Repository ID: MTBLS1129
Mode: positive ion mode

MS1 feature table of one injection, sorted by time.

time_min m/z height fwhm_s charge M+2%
7.66 194.153 1.4e4 100 - -
7.66 375.227 2.9e4 3 1 -
7.68 718.570 1.7e4 17 1 33
7.68 756.832 1.1e4 8 - -
7.68 583.324 1.1e4 12 1 -
7.68 343.787 5.8e3 24 - -
7.69 740.551 6.0e4 3 1 36
7.69 407.256 4.7e4 8 1 4
7.69 850.551 2.8e4 3 1 13
7.69 319.194 2.7e4 3 1 -
7.69 834.595 2.4e4 3 1 26
7.69 792.564 2.3e4 3 1 -
7.69 798.540 1.9e4 27 - -
7.69 724.518 1.9e4 13 - -
7.69 783.074 1.6e4 2 - -
7.69 802.536 1.5e4 3 - -
7.69 808.873 1.3e4 2 - -
7.69 748.525 1.3e4 38 1 -
7.69 175.147 1.1e4 3 - -
7.69 361.233 1.1e4 42 - -
7.69 725.830 1.0e4 2 - -
7.69 189.163 9.6e3 3 - -
7.69 763.543 9.5e3 3 - -
7.69 546.486 9.2e3 5 1 -
7.69 161.132 8.8e3 3 - -
7.69 750.535 8.5e3 33 1 -
7.69 344.243 7.2e3 4 1 24
7.69 147.115 7.0e3 3 - -
7.69 149.131 6.8e3 3 - -
7.69 193.158 6.7e3 3 - -
7.69 179.142 6.3e3 3 - -
7.69 714.514 6.2e3 2 - -
7.69 221.227 5.7e3 3 - -
7.69 447.248 5.9e4 7 1 -
7.69 768.568 5.5e4 3 1 20
7.69 469.231 5.1e4 3 1 -
7.69 804.839 4.1e4 3 1 -
7.69 281.247 3.5e4 3 - -
7.69 767.549 3.1e4 2 - -
7.69 778.820 2.9e4 3 - -
7.69 246.231 2.6e4 3 - -
7.69 846.525 2.0e4 3 1 -
7.69 814.571 1.8e4 3 1 -
7.69 723.506 1.7e4 4 - -
7.69 812.561 1.5e4 2 1 -
7.69 794.510 1.4e4 20 1 -
7.69 745.478 1.4e4 2 - -
7.69 764.543 1.1e4 3 1 -
7.69 856.576 1.1e4 3 1 20
7.69 854.564 1.0e4 3 1 -
7.69 666.481 9.5e3 4 1 24
7.69 876.569 9.0e3 3 1 29
7.69 577.519 7.9e3 31 1 -
7.69 824.552 7.6e3 26 - -
7.69 301.076 7.1e3 9 1 -
7.69 848.537 6.8e3 4 - -
7.69 169.025 6.7e3 10 - -
7.69 565.313 6.5e3 14 - -
7.69 163.147 6.5e3 3 - -
7.69 771.499 6.5e3 4 1 29
7.69 599.503 6.4e3 8 1 -
7.69 701.562 6.3e3 5 - -
7.69 207.174 6.1e3 3 - -
7.69 133.100 6.0e3 2 - -
7.69 729.582 5.9e3 3 - -
7.69 702.557 5.8e3 3 - -
7.69 575.505 5.8e3 12 - -
7.70 872.536 2.2e4 3 1 14
7.70 820.524 2.2e4 23 1 -
7.70 335.164 1.5e4 4 1 -
7.70 325.212 1.5e4 4 1 -
7.70 796.580 1.3e4 3 - -
7.70 413.265 1.0e4 17 1 -
7.70 707.373 7.5e3 3 - -
7.70 639.392 7.0e3 3 1 56
7.71 623.315 1.6e4 15 1 -
7.71 494.318 6.5e3 29 - -
7.72 538.344 6.4e3 28 - -
7.73 718.560 1.3e4 3 - -
7.76 672.527 5.9e3 3 1 -
7.76 742.530 8.6e3 3 - -
7.78 863.509 9.7e3 29 - -
7.78 889.526 1.4e4 28 1 -
7.78 628.501 8.1e3 3 - -
7.79 510.354 2.8e4 3 1 -
7.79 867.541 1.7e4 30 - -
7.80 708.489 1.0e4 66 - -
7.80 574.383 2.7e4 3 1 -
7.80 584.473 9.6e3 3 1 -
7.81 552.403 5.4e4 3 1 4
7.81 489.361 7.6e3 70 - -
7.81 331.262 1.4e4 2 1 -
7.82 512.502 2.0e4 3 1 -
7.82 540.449 1.1e4 3 1 -
7.82 513.502 5.7e3 4 - -
7.83 339.290 4.8e4 3 1 -
7.83 357.298 2.3e4 3 - -
7.83 265.253 1.7e4 3 1 -
7.83 379.281 1.4e4 3 1 -
7.83 536.371 2.4e4 3 - -
